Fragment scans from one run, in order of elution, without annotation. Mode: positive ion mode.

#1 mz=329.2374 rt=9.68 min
strong (>30%): 137.1377 285.2764 286.2802
medium (5-30%): 109.0988 139.1143 147.1572 154.1632 160.0102 166.0634 176.0743 184.8623 187.0716 217.2307 223.0986 223.8395 229.0779 249.1869 251.0598 254.1313 260.1602 268.2708 269.2788 275.1568 275.2723 286.2269 287.2804 288.2914 289.1436 295.2265 299.8820 303.2935 304.2845 313.2808 327.1559 327.2115

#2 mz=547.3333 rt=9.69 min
strong (>30%): 547.3410
medium (5-30%): 137.1377 145.8635 173.0764 179.1459 185.8920 192.1113 221.1053 237.1793 243.1414 253.0619 303.1340 316.1832 343.2207 377.1081 392.2180 401.3165 410.8419 440.3723 463.1852 468.3440 479.1670 481.2982 483.9655 501.5757 503.7578 544.4440 544.8388 545.3252 545.3601 545.4847
weak (<5%): 481.2458 545.2821 545.4360

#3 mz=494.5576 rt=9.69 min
strong (>30%): 494.5631
medium (5-30%): 98.9777 135.0504 149.0222 158.9621 168.0365 181.0797 183.0456 193.0836 207.0705 211.0562 213.0299 226.9511 230.1576 239.1178 241.1747 242.2887 259.0474 294.9496 319.2199 329.1570 330.2773 330.7694 340.2845 362.9211 388.8551 429.2788 431.2256 447.7540 454.7894 455.2819 455.3183 474.5454 491.3955 492.3867 492.5478

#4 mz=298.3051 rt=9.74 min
strong (>30%): 106.0231 113.1012 149.1411 184.8888 195.1186 196.0845 233.1897 251.2013 253.8803 258.9157 261.2267 283.1671 296.2119

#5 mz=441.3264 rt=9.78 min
strong (>30%): 441.3328
medium (5-30%): 215.0829 308.9032 350.3741 400.2446 401.2367 423.3898 438.2351 438.5016 439.2368
weak (<5%): 157.0985 266.9844 397.3749 412.3358 439.3477

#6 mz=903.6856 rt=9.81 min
strong (>30%): 226.9510 441.3313 442.3383
medium (5-30%): 141.1618 259.2040 265.9643 320.8539 351.1570 359.8683 362.9266 391.9187 430.9040 431.2234 443.3418 452.4792 476.7854 485.3576 486.3628 491.3407 498.8947 511.2097 602.1020 606.2751 634.8876 645.8715 670.7244 698.3429 770.8612 794.1766 810.7922 827.5912 860.2344 900.4295 901.5586 901.6124 903.6874

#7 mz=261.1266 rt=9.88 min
strong (>30%): 261.1302
medium (5-30%): 159.0922 160.0954 169.0826 231.1333 259.1137 259.2870
weak (<5%): 142.9905 180.9026 259.2133

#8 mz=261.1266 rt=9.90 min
strong (>30%): 261.1297
medium (5-30%): 174.1224 185.1380 213.0208 215.8888 236.0463 259.0784 259.1525 259.2831

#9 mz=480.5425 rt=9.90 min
strong (>30%): 144.0755 149.0923 183.0963 226.9465 227.1985 259.1205 268.1754 292.2310 375.9332 439.2653 441.2907 441.3390 442.3214 449.7853 477.3039

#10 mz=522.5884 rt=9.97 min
strong (>30%): 522.5953
weak (<5%): 131.0897 163.0707 173.0813 177.0895 177.1081 252.8854 253.0721 270.3139 271.3192 275.0968 275.6946 292.2616 306.9049 320.8619 321.0746 322.8639 328.3696 388.8387 407.0175 425.2175 449.1693 451.2090 453.8722 460.9895 463.1501 482.0311 485.2965 485.7877 489.3387 509.3651 518.2120 519.5798 520.5798 520.6342

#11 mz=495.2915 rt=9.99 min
strong (>30%): 226.9504
medium (5-30%): 102.9753 158.9630 221.1346 226.8358 242.2914 258.2755 264.0943 288.9199 294.9355 359.0399 362.9217 362.9576 363.7847 376.0724 409.1406 413.2734 414.2978 433.2461 437.2256 455.3014 458.4762 463.7815 471.3503 479.4000 485.7573 485.8143 490.5480 492.2623 492.2990 492.5560 492.8056 493.1371 493.2802 493.3492 493.5548

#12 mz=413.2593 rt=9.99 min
strong (>30%): 413.2653
medium (5-30%): 159.1149 245.0721 301.1409 301.9254 302.1486 326.1087 410.4835
weak (<5%): 109.1028 215.1760 225.1871 229.0685 321.0641 356.9912 371.1539 395.3812 410.3291 411.2690 411.3538 411.4305 411.4767

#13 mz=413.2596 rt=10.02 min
strong (>30%): 413.2652
medium (5-30%): 245.0600 285.9879 301.1418
weak (<5%): 108.0867 109.1071 144.1833 147.1138 239.8905 271.1633 302.1477 337.1454 342.1596 343.2146 343.2723 380.1638 383.7072 393.3936 410.4814 410.9588 411.3382 411.7218

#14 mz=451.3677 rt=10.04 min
strong (>30%): 247.1361 266.1230 286.0751 292.9088 301.1721 313.1818 353.9256 381.3012 382.3028 389.1844 394.0724 406.8171 413.2643 419.2451 434.3573 449.3571
medium (5-30%): 196.0930 265.9672 341.1806 373.7218 413.2291 413.3464 414.2613 448.2780 449.2052 449.3046

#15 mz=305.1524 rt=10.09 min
strong (>30%): 305.1567
medium (5-30%): 158.9620 163.1168 197.9789 225.1097 240.8563 272.7519 302.1230 302.1472 303.0681 303.1019 303.1494

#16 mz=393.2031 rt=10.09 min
strong (>30%): 97.0682 129.9984 147.0051 149.0207 153.0932 197.1984 234.8402 246.1610 333.2838 339.2902 390.1670 390.2889 391.1762 391.2292 391.2883

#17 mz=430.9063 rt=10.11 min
strong (>30%): 226.9506 429.3197
medium (5-30%): 109.0966 158.9617 183.1072 187.0577 202.9013 217.1131 218.8998 226.9808 227.9553 228.9570 284.9148 296.9385 314.8428 362.9290 364.9853 387.2275 388.8424 393.3174 410.3734 415.2482 425.2218 427.2824 428.2361 428.2895 428.3601 429.1690 429.2518 429.2808 429.3835

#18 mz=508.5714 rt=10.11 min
strong (>30%): 508.5783
medium (5-30%): 158.9643 198.0935 222.9437 229.9067 244.1289 254.2787 256.2996 257.3105 259.1271 271.1564 295.1885 306.8958 320.2230 320.8217 361.7906 381.1806 392.8602 421.2208 437.2364 441.2451 485.3231 503.5828 506.5651
weak (<5%): 415.7721 436.2257

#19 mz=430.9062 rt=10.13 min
strong (>30%): 226.9524
medium (5-30%): 99.1281 125.1339 129.9938 131.0694 149.0197 158.9630 161.1349 184.8946 189.0065 201.1532 227.8022 227.9520 228.9512 240.1833 273.1956 285.2678 292.9599 293.2121 294.9494 309.2879 337.2730 362.9199 380.3459 397.2397 397.3588 415.2487 415.3601 428.2193 428.3759 429.1805 429.2761 429.3201
weak (<5%): 265.9618 374.2588 379.3379

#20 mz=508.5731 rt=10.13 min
strong (>30%): 508.5791
medium (5-30%): 200.9528 201.0685 227.0428 237.1638 269.9485 270.3018 288.9336 306.8969 348.7922 357.0732 371.1523 376.8682 381.1964 414.7721 417.7527 421.2013 427.2808 469.2572 469.3219 471.1000 489.7928 505.3265 505.3623 505.5413 506.7637
weak (<5%): 172.8646 256.3053

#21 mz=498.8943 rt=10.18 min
strong (>30%): 226.9515
medium (5-30%): 63.9702 107.0896 135.0921 141.0555 152.0576 158.9622 191.9101 217.1076 227.9562 259.0443 295.9453 305.8014 336.3310 353.1253 362.9265 421.4061 454.5053 458.8607 460.1705 495.5625 495.8555 496.8443 497.3105
weak (<5%): 90.9725 231.0947 243.2967 272.2986 275.1074 294.9422 306.2714 341.2620 365.8877 425.2103 458.9508 489.5468

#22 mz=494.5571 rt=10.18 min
strong (>30%): 158.9631 226.9507 288.9204 289.9261 293.2022 316.9376 457.3144
medium (5-30%): 215.1472 252.1554 252.8797 254.2901 279.9316 335.8093 357.1386 401.1851 427.2726 437.9367 455.1165 455.3428 456.3445 471.8020 492.2174 492.2838 492.5562

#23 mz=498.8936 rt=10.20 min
strong (>30%): 226.9504
medium (5-30%): 90.9837 123.1182 158.9652 159.9697 227.9642 241.1062 292.9154 319.1447 362.9291 363.9280 421.3112 440.6682 457.2453 458.9450 463.2818 495.5587 496.2578 496.3465 496.5498 496.8273 497.2538 497.3202 497.3608
weak (<5%): 430.9121

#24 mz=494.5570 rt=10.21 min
strong (>30%): 158.9635 164.1502 226.9533 306.2742 463.2776
medium (5-30%): 156.1687 194.9518 203.9118 242.2852 298.3497 318.7886 327.9298 357.2018 362.9104 362.9406 380.0739 392.9509 424.7786 428.2830 453.7867 455.3279 455.7994 464.2516 491.3441 491.5162 492.1916 492.5540 492.7967

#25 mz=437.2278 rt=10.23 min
strong (>30%): 105.0682 183.9485 184.8837 203.1509 230.1573 252.8778 260.7348 266.1425 285.0156 300.9821 315.2068 320.8645 349.1750 371.8081 434.2252 435.2315 435.3080

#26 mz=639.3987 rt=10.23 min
strong (>30%): 639.4058
medium (5-30%): 121.1036 133.1028 158.9657 169.0854 186.0927 211.0733 220.1088 226.9473 227.9523 228.9541 239.9858 268.1561 283.2743 285.2711 311.2861 351.1303 363.9253 365.1717 388.9999 431.9216 448.1410 479.1518 484.3152 554.2817 573.5552 595.4531 596.9645 618.6047 621.6904 623.3043 624.4080 635.4426 636.4514 636.5019 637.4654

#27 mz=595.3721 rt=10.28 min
strong (>30%): 129.9847 132.0350 184.8884 226.9496 273.1431 282.3106 308.8855 326.9038 346.7863 352.8931 356.9126 367.1791 391.2802 430.9155 456.8375 482.7661 525.2810 525.8250 526.2815 547.2942 592.3996 592.5770 593.3538
medium (5-30%): 90.9781 158.9645 252.8800 392.8842 457.8333 458.1400 470.7503 483.9126 509.2808 524.8306 566.9207 593.2797

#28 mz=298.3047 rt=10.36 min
strong (>30%): 159.8492 165.0136 171.0740 184.8912 193.9392 232.9835 242.9398 251.9089 252.2028 257.0173 257.2567 279.2394 283.1777

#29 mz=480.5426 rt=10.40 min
strong (>30%): 480.5487
medium (5-30%): 135.0040 139.0039 154.0766 158.9670 200.8964 226.9469 229.2705 242.2891 255.2905 257.0649 284.3307 284.8142 295.0588 333.2243 354.2211 401.2484 437.1036 441.2958 465.2690 465.3763
weak (<5%): 442.2980

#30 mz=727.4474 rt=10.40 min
strong (>30%): 135.0040 184.8905 192.0119 200.9613 213.1227 215.1002 226.9484 252.8793 264.9717 270.9796 288.9201 309.0989 311.9222 320.8647 360.2064 368.2362 453.9066 469.9171 519.3686 524.8188 542.7591 557.8959 562.8193 572.8359 591.1630 592.8314 657.3868 658.4608 660.8263 675.4484 685.4304 686.4313 687.7842 723.5049 724.5105 725.4664

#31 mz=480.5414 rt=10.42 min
strong (>30%): 480.5473
medium (5-30%): 121.0644 194.2026 256.2962 311.2059 329.0849 440.9910 441.2970 442.2984 443.3263
weak (<5%): 137.1075 144.0735 226.9516 228.2594 270.3131 271.3143 298.1648 310.6865 331.1788 347.8938 433.1849 435.2710 437.3081 438.1951 450.2679 476.9203 477.3552

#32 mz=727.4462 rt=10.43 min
strong (>30%): 158.9620 180.0609 180.9674 184.8855 186.8921 226.9522 252.8923 257.1131 265.9649 267.9607 275.1635 294.9498 299.1278 305.1683 310.2411 320.8645 380.2998 401.9270 452.1323 456.8475 473.9085 523.4733 524.8229 590.8299 594.8085 638.8600 659.5959 660.8080 662.9329 685.4402 686.4413 694.4407 716.9158 724.4014 724.9985 725.4503

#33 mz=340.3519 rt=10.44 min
strong (>30%): 168.0109 202.9897 204.9596 254.3061 273.1501

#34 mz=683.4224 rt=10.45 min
strong (>30%): 96.9233 139.1544 158.9597 183.0942 216.9230 226.1803 226.9482 257.1419 263.1287 265.9661 266.1495 271.1669 297.1725 306.9024 356.8568 363.1292 369.1808 408.0513 409.2141 442.8531 447.9019 473.3196 516.2310 536.2832 597.3263 613.3378 614.3517 615.3459 617.8616 648.4390 666.4328 666.5098 679.4229 680.5077 681.3428 681.4227

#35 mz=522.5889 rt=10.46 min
strong (>30%): 108.0813 128.9635 184.8892 270.3148 320.8630 388.8530 442.2988 520.5789
medium (5-30%): 133.0870 141.1311 158.9671 166.0917 182.8922 185.8948 188.1062 243.1166 255.0555 259.1884 263.1898 272.1114 283.3184 284.2907 303.9317 378.3964 385.1708 408.8650 437.1332 441.2957 463.1683 485.7903 500.6536 503.2354 512.2318 516.3663 520.0906

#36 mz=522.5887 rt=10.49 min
strong (>30%): 522.5950
weak (<5%): 109.0798 125.1204 129.9958 166.0861 183.0586 184.8867 268.3025 270.3164 294.9454 299.3541 309.1859 315.1534 330.1390 381.1569 388.8532 390.8505 405.8416 433.2332 441.2964 442.2923 455.3318 457.8367 492.5710 509.4188 512.3159 518.6076 519.7851 520.3441 520.4569 520.5769

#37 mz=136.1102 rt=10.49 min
strong (>30%): 136.1126
medium (5-30%): 54.8990 106.0661 107.0625 115.9638 119.0794 120.0790 121.0886 121.1100 122.0892 123.0891 127.9795

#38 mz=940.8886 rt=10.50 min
strong (>30%): 522.5953 523.6022
medium (5-30%): 122.0999 158.9681 226.9551 265.9620 441.7548 499.2370 524.6025 619.4882 804.8163
weak (<5%): 131.0646 221.9698 243.0229 333.9653 336.9289 339.2748 393.0374 430.8586 432.9289 442.8683 443.2914 468.8814 508.5913 512.1312 525.6060 567.8915 634.8585 634.8914 665.0850 702.8610 737.7126 738.8321 743.6113 796.7004 836.2689

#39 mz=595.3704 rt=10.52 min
strong (>30%): 595.3770
medium (5-30%): 140.0331 144.9941 158.9637 173.0783 174.0826 184.8891 186.8994 216.9219 226.9431 245.0808 252.8772 263.8866 277.1600 289.1458 362.9285 388.8732 436.4990 444.8342 458.8416 476.3054 480.9078 494.5467 497.1927 509.2968 525.2831 531.3968 536.4741 538.5922 548.1494 563.8426 567.2078 581.2967 584.8724 593.3803 593.4351

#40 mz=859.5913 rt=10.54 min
strong (>30%): 441.2963 442.2997
medium (5-30%): 443.3018
weak (<5%): 226.9532 315.1539 859.6004

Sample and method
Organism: Cyanobacteria
Instrument: maXis
Preparation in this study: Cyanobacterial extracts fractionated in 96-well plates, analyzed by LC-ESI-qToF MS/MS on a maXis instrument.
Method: LC-ESI-qToF MS/MS, maXis
Project: Cyanobacteria
Accession: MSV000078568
